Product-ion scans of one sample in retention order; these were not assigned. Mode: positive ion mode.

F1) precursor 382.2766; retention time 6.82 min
peak_mz = { 113.059, 139.077, 187.108, 217.084, 226.959, 237.197, 241.140, 255.175, 279.184, 313.169, 335.273, 339.187, 342.196, 361.128, 363.245, 365.247, 366.264, 382.272 };
rel_int = { 1461, 1604, 1289, 1461, 1346, 1346, 1948, 2235, 1433, 1548, 1261, 1346, 1289, 1261, 1748, 1318, 1633, 9999 };

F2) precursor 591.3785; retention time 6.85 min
peak_mz = { 284.164, 303.155, 314.134, 315.163, 316.170, 316.247, 317.166, 317.218, 319.149, 331.135, 333.169, 335.175, 349.182, 356.175, 365.049, 423.183, 557.321, 589.362 };
rel_int = { 321, 332, 281, 9999, 3271, 292, 625, 281, 407, 275, 1158, 269, 252, 269, 258, 252, 298, 453 };

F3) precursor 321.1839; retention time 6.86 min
peak_mz = { 107.090, 122.104, 135.119, 170.116, 177.130, 207.171, 209.077, 237.111, 245.125, 247.054, 249.182, 268.261, 273.187, 277.242, 294.273, 303.230, 319.151, 321.180 };
rel_int = { 247, 183, 258, 187, 211, 195, 187, 207, 195, 199, 394, 215, 187, 203, 195, 187, 787, 9999 };

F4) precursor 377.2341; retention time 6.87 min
peak_mz = { 109.105, 131.085, 136.083, 149.029, 151.040, 174.066, 180.992, 181.963, 184.985, 247.007, 299.199, 315.154, 316.215, 321.183, 330.124, 375.205, 375.250, 377.230 };
rel_int = { 432, 322, 345, 455, 400, 439, 353, 471, 377, 416, 785, 353, 377, 494, 549, 345, 479, 9999 };

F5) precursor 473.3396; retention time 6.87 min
peak_mz = { 105.054, 123.083, 174.103, 206.121, 211.126, 218.116, 279.137, 302.210, 303.212, 315.163, 316.166, 341.210, 343.187, 350.228, 427.229, 458.188, 471.232, 473.334 };
rel_int = { 918, 833, 918, 1122, 799, 2330, 936, 3979, 1394, 1055, 816, 1003, 1055, 884, 850, 782, 1599, 9999 };

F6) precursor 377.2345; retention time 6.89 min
peak_mz = { 133.086, 167.981, 173.059, 186.001, 227.054, 227.129, 235.093, 241.069, 251.058, 264.096, 299.199, 311.129, 315.161, 321.180, 331.122, 339.198, 375.253, 377.229 };
rel_int = { 443, 463, 492, 472, 492, 403, 403, 443, 502, 512, 1742, 433, 630, 778, 541, 463, 1023, 9999 };

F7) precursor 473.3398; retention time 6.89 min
peak_mz = { 107.047, 133.100, 173.076, 211.152, 213.053, 218.117, 221.022, 257.118, 263.198, 271.142, 293.227, 302.208, 303.169, 303.218, 316.167, 317.136, 341.177, 473.338 };
rel_int = { 1162, 982, 1764, 942, 942, 4790, 1042, 1062, 1002, 942, 962, 3828, 1022, 1483, 1022, 1042, 1022, 9999 };

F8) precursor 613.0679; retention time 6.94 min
peak_mz = { 137.135, 140.068, 168.058, 177.991, 220.002, 380.068, 381.072, 382.069, 404.093, 406.104, 421.253, 533.089, 577.084, 578.091, 579.080, 579.132, 580.088, 613.061 };
rel_int = { 1183, 1498, 1208, 1666, 2102, 8861, 1594, 4250, 1545, 1643, 1208, 1787, 5869, 1715, 3261, 1232, 1545, 9999 };

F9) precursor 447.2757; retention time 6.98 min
peak_mz = { 122.107, 127.155, 135.119, 175.107, 213.074, 215.144, 255.102, 269.114, 276.120, 359.221, 367.175, 406.138, 407.157, 418.329, 422.790, 428.279, 444.342, 447.273 };
rel_int = { 650, 919, 776, 903, 602, 697, 760, 650, 697, 634, 634, 935, 745, 650, 634, 697, 808, 9999 };

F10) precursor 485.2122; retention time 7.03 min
peak_mz = { 147.081, 156.095, 214.243, 252.169, 339.231, 365.144, 383.218, 423.288, 425.185, 441.828, 461.217, 463.318, 465.256, 469.081, 482.272, 483.272, 483.447, 485.206 };
rel_int = { 215, 262, 194, 203, 207, 384, 228, 198, 718, 220, 207, 249, 203, 207, 249, 236, 198, 9999 };

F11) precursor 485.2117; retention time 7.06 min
peak_mz = { 143.994, 150.905, 205.099, 342.226, 356.875, 395.725, 406.301, 409.212, 423.851, 425.188, 426.192, 427.190, 428.186, 453.785, 480.286, 482.269, 483.193, 485.206 };
rel_int = { 214, 175, 191, 257, 185, 198, 198, 158, 161, 939, 300, 244, 247, 244, 161, 171, 175, 9999 };

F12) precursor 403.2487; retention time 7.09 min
peak_mz = { 111.041, 163.073, 165.140, 177.078, 260.114, 273.211, 284.091, 301.111, 311.301, 331.298, 339.936, 378.283, 383.185, 383.293, 384.248, 400.242, 401.217, 403.244 };
rel_int = { 806, 2306, 743, 774, 964, 837, 743, 790, 774, 743, 790, 758, 821, 900, 774, 1343, 1248, 9999 };

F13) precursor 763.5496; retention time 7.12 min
peak_mz = { 137.063, 177.059, 243.106, 274.987, 288.908, 311.252, 337.102, 379.189, 389.144, 426.239, 473.273, 474.351, 475.282, 476.282, 477.272, 490.062, 524.119, 761.449 };
rel_int = { 605, 557, 557, 678, 581, 1356, 702, 593, 666, 629, 569, 678, 9999, 1961, 1428, 629, 557, 678 };

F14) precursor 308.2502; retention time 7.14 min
peak_mz = { 107.076, 109.064, 112.996, 149.032, 152.991, 173.111, 175.052, 175.147, 201.075, 235.131, 257.172, 260.207, 261.116, 289.192, 289.274, 306.157, 306.262, 308.247 };
rel_int = { 1434, 1961, 2340, 1925, 1774, 1925, 2075, 1660, 1472, 1584, 1774, 1472, 1396, 1584, 1584, 5888, 1622, 9999 };

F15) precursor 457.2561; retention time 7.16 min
peak_mz = { 119.086, 135.116, 153.055, 177.131, 183.122, 243.973, 270.133, 284.201, 311.255, 315.232, 330.153, 354.101, 410.275, 413.381, 439.240, 442.349, 455.324, 457.251 };
rel_int = { 1484, 884, 959, 914, 1274, 854, 2668, 1260, 1049, 1019, 3464, 900, 854, 854, 1139, 929, 1409, 9999 };

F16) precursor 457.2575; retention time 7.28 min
peak_mz = { 100.114, 101.117, 146.117, 162.038, 166.071, 204.085, 230.100, 270.134, 271.134, 284.147, 312.141, 313.144, 330.153, 331.153, 411.245, 439.245, 455.324, 457.253 };
rel_int = { 458, 260, 753, 295, 332, 877, 520, 352, 268, 914, 2044, 290, 2473, 513, 290, 345, 438, 9999 };

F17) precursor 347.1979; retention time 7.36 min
peak_mz = { 118.975, 171.036, 195.114, 203.174, 247.163, 299.202, 301.228, 327.156, 329.229, 331.265, 345.150, 345.242, 347.195 };
rel_int = { 840, 534, 534, 595, 657, 534, 748, 779, 611, 595, 687, 779, 9999 };

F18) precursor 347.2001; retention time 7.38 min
peak_mz = { 101.048, 114.033, 114.103, 137.065, 196.886, 198.103, 207.068, 213.158, 231.872, 247.101, 247.176, 250.192, 286.313, 327.227, 341.181, 345.161, 345.240, 347.196 };
rel_int = { 247, 381, 304, 515, 346, 282, 261, 290, 388, 311, 254, 297, 282, 339, 325, 290, 586, 9999 };

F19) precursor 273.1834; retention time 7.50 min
peak_mz = { 110.106, 113.144, 123.079, 140.113, 158.958, 163.151, 168.794, 211.207, 212.215, 213.227, 217.275, 229.212, 229.255, 230.219, 257.166, 270.202, 271.118, 273.180 };
rel_int = { 842, 1105, 807, 877, 807, 807, 859, 1140, 1913, 859, 825, 1473, 825, 5000, 1210, 983, 754, 9999 };

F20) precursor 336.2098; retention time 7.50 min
peak_mz = { 119.088, 175.070, 177.019, 177.168, 208.192, 209.149, 223.149, 235.093, 251.125, 260.252, 265.963, 267.172, 273.204, 295.118, 327.189, 332.150, 334.144, 336.207 };
rel_int = { 250, 397, 293, 268, 342, 226, 268, 226, 244, 244, 262, 311, 366, 238, 250, 232, 262, 9999 };

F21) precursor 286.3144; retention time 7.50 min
peak_mz = { 104.999, 122.160, 138.069, 163.110, 170.997, 171.140, 206.129, 212.127, 213.864, 222.154, 223.199, 230.127, 248.200, 266.196, 267.160, 284.299, 284.337, 286.311 };
rel_int = { 437, 426, 586, 426, 511, 778, 565, 522, 426, 458, 426, 543, 500, 532, 1544, 437, 756, 9999 };

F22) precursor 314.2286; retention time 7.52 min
peak_mz = { 100.076, 232.183, 267.158, 278.253, 314.226 };
rel_int = { 64, 80, 61, 55, 9999 };

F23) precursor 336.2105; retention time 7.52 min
peak_mz = { 114.955, 182.995, 184.976, 187.018, 191.054, 215.176, 223.970, 229.041, 241.195, 261.119, 285.212, 291.160, 292.226, 292.260, 316.244, 317.181, 334.162, 336.207 };
rel_int = { 177, 240, 146, 163, 129, 157, 163, 150, 132, 129, 177, 129, 129, 160, 139, 403, 167, 9999 };

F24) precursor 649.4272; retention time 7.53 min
peak_mz = { 241.133, 248.875, 253.169, 259.136, 300.196, 323.154, 326.203, 334.261, 335.186, 336.206, 337.208, 338.204, 339.206, 339.262, 371.159, 427.254, 573.391, 609.392 };
rel_int = { 252, 270, 300, 252, 330, 312, 307, 312, 300, 9999, 2391, 3059, 559, 276, 294, 288, 324, 276 };

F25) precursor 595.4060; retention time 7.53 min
peak_mz = { 172.125, 177.102, 186.050, 219.129, 276.265, 289.202, 301.208, 307.192, 317.180, 318.178, 321.225, 325.199, 335.186, 336.200, 439.271, 445.694, 452.226, 479.701 };
rel_int = { 787, 709, 992, 803, 740, 709, 771, 1134, 9999, 2063, 834, 787, 3527, 834, 771, 740, 740, 866 };

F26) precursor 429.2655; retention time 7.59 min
peak_mz = { 127.055, 158.964, 195.130, 200.086, 201.083, 217.086, 226.950, 235.166, 236.166, 258.182, 260.168, 276.077, 311.828, 349.856, 397.245, 411.254, 413.336, 427.266 };
rel_int = { 4820, 4580, 2771, 2952, 3192, 4759, 9999, 6083, 3013, 4942, 2771, 2893, 3013, 2952, 3614, 5786, 3013, 3133 };

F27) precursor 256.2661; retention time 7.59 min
peak_mz = { 96.091, 97.102, 116.108, 147.118, 158.958, 187.067, 189.174, 195.912, 196.107, 200.863, 207.176, 235.138, 256.263 };
rel_int = { 431, 441, 452, 506, 431, 484, 398, 398, 409, 452, 474, 560, 9999 };

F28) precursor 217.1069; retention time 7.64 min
peak_mz = { 72.979, 113.927, 126.955, 135.048, 179.115, 195.028, 199.065, 208.072, 215.089, 215.126, 215.150, 217.106 };
rel_int = { 571, 714, 587, 555, 904, 555, 730, 809, 1333, 1539, 682, 9999 };

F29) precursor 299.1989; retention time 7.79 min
peak_mz = { 115.078, 121.103, 153.060, 153.131, 154.127, 155.999, 167.064, 186.140, 195.169, 219.094, 237.220, 238.127, 238.225, 251.191, 258.277, 297.127, 297.335, 299.197 };
rel_int = { 551, 849, 424, 533, 696, 452, 461, 506, 442, 452, 668, 479, 1373, 461, 768, 452, 452, 9999 };

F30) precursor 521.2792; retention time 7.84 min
peak_mz = { 123.087, 138.139, 165.137, 173.093, 185.037, 221.190, 317.206, 321.203, 341.211, 342.209, 354.172, 377.249, 384.716, 434.325, 463.288, 484.718, 503.259, 519.345 };
rel_int = { 5528, 4391, 4471, 4228, 9999, 4145, 3902, 3985, 5368, 3738, 3738, 4308, 4391, 3738, 3738, 3822, 6017, 4308 };

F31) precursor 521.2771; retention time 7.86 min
peak_mz = { 185.045, 193.098, 204.063, 207.145, 221.190, 222.204, 225.073, 232.166, 242.055, 275.201, 334.246, 341.207, 361.184, 436.177, 486.749, 503.254, 519.297, 521.271 };
rel_int = { 714, 602, 469, 520, 582, 531, 469, 500, 531, 469, 480, 1306, 480, 602, 653, 1428, 796, 9999 };

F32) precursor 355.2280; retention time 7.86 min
peak_mz = { 109.107, 120.977, 169.957, 217.072, 221.128, 273.138, 277.136, 277.199, 288.911, 313.283, 314.070, 317.161, 331.309, 351.775, 353.170, 353.266, 353.719, 355.224 };
rel_int = { 526, 463, 600, 400, 547, 379, 495, 705, 368, 431, 484, 431, 558, 379, 358, 1295, 389, 9999 };

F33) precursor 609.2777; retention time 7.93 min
peak_mz = { 109.031, 279.840, 303.107, 355.162, 409.115, 460.231, 476.215, 478.261, 516.239, 517.723, 523.299, 531.236, 538.289, 545.493, 550.254, 551.244, 577.248, 591.262 };
rel_int = { 7184, 7184, 7184, 7886, 8168, 7184, 9717, 6902, 9153, 7184, 7748, 9999, 7886, 8450, 9578, 9856, 6902, 9999 };

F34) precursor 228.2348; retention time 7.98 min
peak_mz = { 110.093, 111.112, 112.109, 125.123, 127.087, 137.133, 141.957, 145.930, 157.005, 161.971, 162.996, 171.896, 173.193, 186.955, 194.131, 210.225, 215.065, 228.232 };
rel_int = { 648, 542, 542, 502, 621, 621, 674, 1506, 766, 674, 674, 542, 568, 871, 700, 568, 542, 9999 };

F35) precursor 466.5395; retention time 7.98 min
peak_mz = { 158.963, 179.101, 188.103, 211.146, 216.094, 243.280, 301.173, 386.174, 390.201, 394.139, 416.483, 422.307, 440.345, 459.258, 463.272, 463.456, 464.279, 466.535 };
rel_int = { 762, 666, 914, 876, 705, 800, 705, 800, 838, 895, 743, 724, 991, 1047, 895, 705, 876, 9999 };

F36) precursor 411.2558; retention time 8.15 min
peak_mz = { 129.056, 135.114, 138.132, 161.126, 176.109, 177.157, 180.067, 203.089, 226.949, 245.221, 260.942, 291.145, 325.222, 351.040, 353.300, 371.373, 409.185, 409.297 };
rel_int = { 6126, 6751, 6376, 9999, 5000, 5000, 4876, 5501, 4876, 6500, 6002, 4876, 4876, 5126, 5000, 6376, 5000, 8629 };

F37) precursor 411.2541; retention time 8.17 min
peak_mz = { 71.942, 127.146, 141.019, 181.048, 198.136, 198.955, 210.091, 231.212, 243.935, 258.099, 259.960, 270.006, 273.161, 371.162, 371.228, 372.214, 377.328, 411.252 };
rel_int = { 657, 699, 740, 603, 685, 603, 657, 657, 671, 671, 589, 685, 767, 1534, 767, 644, 644, 9999 };

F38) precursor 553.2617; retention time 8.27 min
peak_mz = { 119.093, 148.129, 191.021, 203.180, 216.934, 229.074, 251.062, 280.936, 299.187, 335.197, 381.203, 418.895, 420.905, 534.279, 551.271, 551.357, 551.581, 553.258 };
rel_int = { 851, 779, 1033, 851, 996, 870, 761, 887, 1359, 1123, 851, 797, 887, 743, 1051, 3606, 797, 9999 };

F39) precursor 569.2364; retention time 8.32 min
peak_mz = { 174.026, 185.077, 189.160, 226.952, 265.966, 280.049, 331.247, 339.246, 350.903, 355.117, 362.924, 371.228, 401.215, 435.164, 468.181, 509.199, 526.614, 569.230 };
rel_int = { 734, 948, 715, 1288, 912, 1001, 948, 698, 769, 698, 2612, 805, 930, 698, 751, 948, 734, 9999 };

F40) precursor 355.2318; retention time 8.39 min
peak_mz = { 172.112, 218.923, 229.068, 229.930, 271.899, 279.230, 288.925, 331.291, 332.302, 353.267, 353.323, 355.228 };
rel_int = { 805, 712, 917, 712, 712, 693, 618, 843, 731, 3203, 880, 9999 };

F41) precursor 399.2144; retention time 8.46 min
peak_mz = { 188.100, 192.109, 201.040, 208.180, 253.134, 281.214, 289.212, 297.265, 325.060, 339.306, 340.695, 341.184, 343.183, 355.251, 367.231, 373.190, 397.293, 399.211 };
rel_int = { 602, 590, 577, 577, 577, 640, 590, 627, 652, 677, 602, 652, 690, 640, 828, 652, 1054, 9999 };

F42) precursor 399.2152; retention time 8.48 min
peak_mz = { 133.116, 143.085, 221.964, 231.130, 262.888, 264.921, 272.208, 300.096, 320.284, 331.066, 331.178, 354.311, 362.184, 371.224, 381.358, 397.230, 397.296, 399.213 };
rel_int = { 556, 544, 544, 568, 581, 630, 668, 568, 544, 568, 507, 655, 668, 556, 581, 544, 1409, 9999 };

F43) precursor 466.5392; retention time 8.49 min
peak_mz = { 131.051, 137.095, 209.005, 242.281, 287.144, 324.257, 327.930, 330.919, 337.178, 397.246, 415.094, 423.817, 451.354, 463.299, 463.764, 463.807, 464.381, 466.534 };
rel_int = { 608, 478, 466, 518, 582, 466, 492, 478, 595, 556, 478, 466, 569, 1164, 595, 504, 556, 9999 };

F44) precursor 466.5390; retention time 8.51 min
peak_mz = { 68.916, 114.996, 123.114, 153.962, 159.084, 199.129, 226.956, 273.056, 292.897, 354.282, 373.210, 436.232, 445.337, 463.264, 463.295, 463.779, 464.303, 466.533 };
rel_int = { 666, 716, 700, 750, 800, 783, 700, 783, 666, 716, 666, 767, 783, 1233, 917, 666, 800, 9999 };

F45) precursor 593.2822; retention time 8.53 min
peak_mz = { 149.099, 158.959, 284.175, 393.144, 460.236, 491.212, 505.220, 506.230, 524.207, 527.296, 533.254, 534.257, 548.011, 590.341, 590.405, 591.352, 591.392, 593.277 };
rel_int = { 345, 339, 313, 320, 454, 352, 620, 339, 307, 332, 2160, 601, 320, 313, 320, 492, 416, 9999 };

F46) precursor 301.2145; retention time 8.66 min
peak_mz = { 123.118, 131.085, 141.166, 149.133, 181.027, 218.099, 225.214, 239.239, 240.241, 242.244, 257.249, 257.942, 258.251, 259.252, 264.235, 266.274, 277.262, 283.173 };
rel_int = { 3333, 3015, 3207, 3525, 3333, 2949, 2821, 2437, 3783, 2756, 7182, 3399, 9999, 3141, 2500, 2821, 3270, 2886 };

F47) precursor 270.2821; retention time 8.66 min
peak_mz = { 115.074, 125.094, 158.184, 207.211, 212.139, 229.210, 250.151, 268.093, 270.279 };
rel_int = { 468, 468, 628, 505, 431, 493, 652, 493, 9999 };

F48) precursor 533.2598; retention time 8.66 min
peak_mz = { 225.079, 264.086, 279.125, 285.730, 413.344, 442.222, 471.249, 473.219, 477.238, 485.203, 486.205, 500.215, 505.256, 515.242, 516.248, 516.663, 531.346, 533.253 };
rel_int = { 702, 769, 661, 702, 1201, 661, 1012, 729, 958, 742, 688, 1201, 985, 3845, 1241, 688, 1417, 9999 };

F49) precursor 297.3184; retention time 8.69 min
peak_mz = { 95.091, 97.100, 123.117, 125.134, 127.112, 141.163, 153.165, 160.135, 167.172, 169.156, 239.234, 240.239, 257.248, 258.253, 259.258, 267.155, 275.257, 295.191 };
rel_int = { 620, 1150, 917, 969, 737, 749, 620, 555, 1072, 594, 3657, 1240, 9999, 2325, 555, 594, 1072, 788 };

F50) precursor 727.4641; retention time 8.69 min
peak_mz = { 111.116, 181.134, 211.050, 235.126, 271.135, 277.146, 286.736, 335.212, 342.185, 351.212, 373.301, 376.303, 415.248, 483.230, 553.348, 577.363, 685.447, 727.455 };
rel_int = { 1017, 1038, 932, 826, 847, 995, 995, 1102, 847, 1293, 847, 868, 868, 890, 953, 847, 1144, 9999 };

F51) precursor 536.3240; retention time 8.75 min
peak_mz = { 143.076, 269.090, 293.070, 337.305, 371.106, 384.962, 414.429, 419.179, 497.300, 501.222, 502.221, 506.258, 515.234, 516.246, 533.252, 534.258, 534.329, 536.317 };
rel_int = { 415, 398, 398, 415, 441, 424, 484, 415, 406, 779, 614, 441, 1055, 1090, 3003, 2189, 1047, 9999 };

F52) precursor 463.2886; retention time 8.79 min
peak_mz = { 135.893, 149.089, 167.084, 178.130, 199.109, 243.942, 254.124, 320.886, 341.835, 345.939, 355.235, 375.154, 381.153, 398.914, 417.332, 461.233, 461.361, 463.288 };
rel_int = { 2746, 3169, 3662, 4013, 2605, 3239, 3027, 3449, 3591, 2817, 4013, 3662, 2817, 3239, 2888, 2746, 2746, 9999 };

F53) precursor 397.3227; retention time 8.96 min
peak_mz = { 121.064, 129.973, 154.056, 164.147, 172.120, 183.122, 203.180, 213.140, 217.868, 243.144, 273.076, 276.239, 284.228, 315.155, 327.189, 327.947, 380.287, 397.318 };
rel_int = { 1001, 751, 930, 841, 1037, 823, 1020, 734, 805, 715, 894, 948, 751, 769, 769, 948, 751, 9999 };

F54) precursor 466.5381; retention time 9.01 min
peak_mz = { 172.871, 173.090, 242.289, 243.280, 254.152, 276.153, 293.998, 295.149, 365.324, 368.182, 381.273, 422.950, 429.326, 442.335, 463.295, 463.383, 463.775, 466.534 };
rel_int = { 936, 719, 820, 702, 752, 669, 719, 635, 752, 585, 518, 635, 585, 752, 1087, 669, 1355, 9999 };

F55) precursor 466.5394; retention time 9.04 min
peak_mz = { 129.989, 165.094, 171.028, 197.971, 213.154, 226.952, 306.805, 307.705, 313.302, 318.023, 323.222, 397.317, 399.896, 442.183, 449.529, 463.271, 463.774, 466.533 };
rel_int = { 342, 469, 366, 366, 358, 350, 414, 326, 326, 366, 358, 398, 398, 390, 334, 740, 557, 9999 };

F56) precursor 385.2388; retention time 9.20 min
peak_mz = { 158.978, 175.155, 184.885, 193.043, 207.202, 269.862, 274.057, 284.117, 315.006, 316.219, 323.122, 339.254, 369.195, 382.440, 383.277, 383.330, 383.445, 385.233 };
rel_int = { 1003, 771, 752, 860, 860, 950, 645, 771, 681, 663, 860, 627, 681, 932, 1559, 609, 735, 9999 };

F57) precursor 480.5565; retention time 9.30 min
peak_mz = { 167.036, 193.082, 225.032, 228.277, 239.145, 265.960, 313.271, 333.207, 339.086, 356.706, 392.359, 431.288, 432.856, 439.322, 440.344, 441.313, 477.273, 480.551 };
rel_int = { 747, 699, 826, 715, 843, 652, 668, 731, 636, 636, 715, 954, 668, 1288, 684, 1017, 810, 9999 };

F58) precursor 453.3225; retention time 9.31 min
peak_mz = { 116.063, 132.983, 221.141, 224.108, 254.308, 307.172, 317.133, 320.948, 384.214, 420.302, 435.227, 451.212, 453.319 };
rel_int = { 648, 596, 801, 1039, 665, 715, 715, 665, 818, 648, 784, 868, 9999 };

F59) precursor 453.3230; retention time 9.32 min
peak_mz = { 116.950, 122.100, 130.162, 175.869, 189.018, 209.040, 217.154, 233.150, 265.963, 268.132, 311.195, 385.142, 387.027, 408.319, 424.851, 451.215, 451.311, 453.320 };
rel_int = { 337, 359, 323, 323, 381, 293, 315, 374, 315, 323, 293, 374, 301, 301, 330, 704, 682, 9999 };

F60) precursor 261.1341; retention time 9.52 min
peak_mz = { 105.073, 202.075, 220.930, 252.167, 258.284, 259.075, 259.114, 259.290, 261.130 };
rel_int = { 506, 561, 528, 616, 495, 1286, 517, 1518, 9999 };

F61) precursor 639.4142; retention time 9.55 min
peak_mz = { 422.244, 477.221, 485.233, 486.209, 500.204, 535.266, 545.256, 546.257, 547.267, 559.268, 560.277, 566.276, 573.246, 574.256, 588.270, 619.289, 637.303, 639.413 };
rel_int = { 644, 748, 703, 777, 651, 784, 5468, 1776, 718, 1066, 947, 911, 895, 1658, 799, 2317, 9999, 1991 };

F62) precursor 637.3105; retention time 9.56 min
peak_mz = { 362.929, 459.215, 477.229, 485.230, 486.204, 513.242, 531.246, 535.270, 545.254, 546.257, 559.269, 560.276, 573.249, 574.251, 587.262, 619.291, 620.297, 637.302 };
rel_int = { 428, 393, 322, 507, 338, 262, 261, 343, 1950, 1109, 1175, 550, 815, 279, 414, 1737, 784, 9999 };

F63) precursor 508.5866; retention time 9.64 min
peak_mz = { 155.182, 165.094, 190.930, 220.023, 228.150, 254.139, 256.302, 270.320, 306.898, 371.163, 421.227, 444.375, 450.344, 456.991, 464.514, 478.791, 491.419, 505.312 };
rel_int = { 5441, 7444, 4779, 4555, 4442, 5552, 4555, 4779, 8885, 9999, 5220, 4442, 5331, 5441, 4442, 4666, 4889, 4442 };

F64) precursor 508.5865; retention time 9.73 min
peak_mz = { 114.130, 135.080, 156.078, 210.115, 254.143, 254.282, 276.156, 292.168, 301.180, 306.900, 340.369, 343.121, 371.155, 402.300, 421.215, 459.219, 460.235, 505.291 };
rel_int = { 5261, 6183, 5657, 7893, 6971, 9999, 5657, 5261, 4734, 7101, 6971, 5918, 5787, 6575, 5261, 5261, 7628, 5787 };

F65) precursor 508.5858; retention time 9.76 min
peak_mz = { 209.054, 210.117, 259.187, 284.326, 306.889, 374.884, 377.196, 404.919, 410.473, 417.291, 425.142, 443.214, 474.312, 492.537, 499.883, 505.948, 506.907, 508.580 };
rel_int = { 657, 746, 627, 582, 627, 671, 687, 627, 612, 895, 612, 582, 731, 657, 671, 597, 597, 9999 };

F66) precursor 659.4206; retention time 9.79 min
peak_mz = { 184.886, 250.929, 251.162, 252.163, 264.934, 270.984, 281.176, 362.938, 363.799, 385.239, 412.398, 432.275, 438.250, 500.283, 656.231, 656.379, 657.373, 659.413 };
rel_int = { 1553, 785, 3647, 873, 1012, 837, 1727, 890, 803, 768, 977, 803, 873, 925, 785, 1291, 3681, 9999 };

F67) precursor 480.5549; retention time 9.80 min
peak_mz = { 140.068, 144.924, 187.931, 228.268, 249.217, 283.189, 395.143, 411.228, 413.272, 419.343, 441.331, 442.336, 445.790, 474.099, 477.306, 478.277, 478.536, 480.550 };
rel_int = { 429, 394, 394, 682, 359, 394, 359, 341, 429, 411, 717, 525, 394, 490, 367, 420, 376, 9999 };

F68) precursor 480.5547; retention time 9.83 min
peak_mz = { 121.113, 192.965, 212.232, 226.950, 242.278, 261.261, 279.923, 312.292, 371.159, 373.290, 381.304, 382.350, 411.340, 415.131, 441.340, 450.239, 477.338, 480.550 };
rel_int = { 247, 275, 253, 393, 247, 303, 320, 258, 258, 253, 281, 258, 443, 264, 482, 281, 331, 9999 };

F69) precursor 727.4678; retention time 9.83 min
peak_mz = { 183.103, 187.102, 226.948, 252.879, 256.876, 297.286, 333.145, 401.945, 456.839, 484.123, 498.896, 523.522, 542.856, 561.445, 590.232, 644.432, 657.369, 727.457 };
rel_int = { 902, 982, 882, 801, 982, 902, 902, 801, 1142, 962, 922, 821, 842, 922, 962, 942, 1543, 9999 };

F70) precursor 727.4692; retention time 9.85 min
peak_mz = { 131.085, 170.019, 195.208, 226.953, 251.137, 252.882, 313.179, 326.364, 362.932, 386.232, 494.575, 510.367, 524.831, 592.811, 657.378, 725.413, 725.480, 727.459 };
rel_int = { 774, 790, 758, 936, 806, 774, 758, 758, 871, 758, 758, 806, 887, 951, 1355, 984, 2113, 9999 };

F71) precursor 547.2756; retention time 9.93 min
peak_mz = { 179.109, 309.152, 345.935, 353.102, 441.292, 448.226, 461.206, 473.188, 475.203, 476.220, 488.241, 489.228, 504.263, 517.254, 519.274, 527.276, 545.380, 547.270 };
rel_int = { 664, 651, 664, 637, 637, 704, 796, 837, 1301, 903, 956, 2376, 996, 1128, 837, 664, 1142, 9999 };

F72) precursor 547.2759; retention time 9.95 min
peak_mz = { 191.103, 248.210, 396.727, 403.235, 461.177, 461.205, 475.222, 476.219, 476.249, 477.225, 481.258, 484.316, 504.247, 504.678, 517.257, 530.389, 530.632, 547.272 };
rel_int = { 640, 702, 640, 749, 655, 1061, 1482, 3261, 1965, 1108, 1154, 873, 983, 718, 1201, 687, 904, 9999 };

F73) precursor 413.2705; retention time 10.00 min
peak_mz = { 109.100, 110.107, 173.132, 185.125, 207.216, 209.042, 227.174, 245.059, 301.135, 316.265, 322.871, 329.998, 341.272, 410.460, 411.252, 411.353, 411.488, 413.266 };
rel_int = { 812, 778, 812, 643, 694, 998, 727, 592, 660, 762, 745, 677, 626, 914, 694, 677, 1404, 9999 };

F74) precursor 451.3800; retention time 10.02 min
peak_mz = { 109.103, 142.135, 216.937, 237.191, 259.190, 275.165, 303.180, 312.225, 315.151, 386.890, 413.266, 413.350, 414.266, 414.340, 417.511, 448.300, 448.363, 451.373 };
rel_int = { 682, 643, 538, 472, 525, 472, 472, 485, 643, 577, 1680, 643, 564, 722, 485, 682, 433, 9999 };

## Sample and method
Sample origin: Cyanobacteria
MS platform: maXis
Preparation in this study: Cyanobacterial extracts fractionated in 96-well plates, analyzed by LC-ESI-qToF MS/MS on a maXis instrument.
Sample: method: LC-ESI-qToF MS/MS, maXis
Project: Cyanobacteria
MassIVE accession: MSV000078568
